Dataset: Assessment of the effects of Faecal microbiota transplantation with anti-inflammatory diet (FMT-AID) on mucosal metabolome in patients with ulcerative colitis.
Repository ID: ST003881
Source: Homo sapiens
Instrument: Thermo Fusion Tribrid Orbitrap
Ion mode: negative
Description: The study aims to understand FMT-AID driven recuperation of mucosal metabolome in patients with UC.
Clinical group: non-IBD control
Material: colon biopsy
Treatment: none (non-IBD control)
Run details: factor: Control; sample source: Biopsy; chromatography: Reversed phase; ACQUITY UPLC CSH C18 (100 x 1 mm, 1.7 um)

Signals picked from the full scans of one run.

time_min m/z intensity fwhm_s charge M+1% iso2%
1.67 443.0712 9.5e3 18 - - -
1.67 182.9000 7.4e3 28 - - -
1.67 156.9907 6.7e3 12 - - -
1.70 256.9602 9.1e4 18 - - -
1.70 258.9573 3.3e4 18 - - -
1.70 293.8738 2.4e4 21 - - -
1.70 199.0224 1.5e4 18 - - -
1.70 302.9654 1.4e4 12 - - -
1.70 199.8106 1.4e4 20 - - -
1.70 318.9307 1.1e4 14 - - -
1.70 310.9941 8.8e3 12 - - -
1.70 178.9727 8.7e3 11 - - -
1.73 138.9332 4.4e4 20 - - -
1.73 188.9937 1.7e4 14 - - -
1.73 255.9001 1.6e4 16 - - -
1.73 222.8860 1.4e4 23 - - -
1.73 200.9038 1.1e4 16 - - -
1.73 136.8944 1.1e4 30 - - -
1.73 154.0509 8.5e3 20 - - -
1.73 314.9192 8.5e3 9 - - -
1.73 358.0081 7.8e3 12 - - -
1.73 158.8466 7.7e3 23 - - -
1.73 130.0590 7.0e3 18 - - -
1.76 227.8945 4.2e4 32 - - -
1.76 197.8028 3.2e4 30 - - -
1.76 195.8164 2.7e4 41 - - -
1.76 195.8058 2.2e4 14 - - -
1.76 140.9303 1.7e4 18 - - -
1.76 164.8394 1.6e4 11 - - -
1.76 168.9439 1.5e4 20 - - -
1.76 257.8970 1.3e4 16 - - -
1.76 318.9512 1.1e4 20 - - -
1.76 158.8928 1.0e4 18 - - -
1.76 87.0450 9.4e3 11 - - -
1.76 167.0117 9.1e3 12 - - -
1.76 172.8679 9.0e3 25 - - -
1.76 231.8539 8.2e3 18 - - -
1.76 200.9240 6.9e3 9 - - -
1.76 170.9411 6.8e3 9 - - -
1.79 196.8115 8.4e4 50 1 17 -
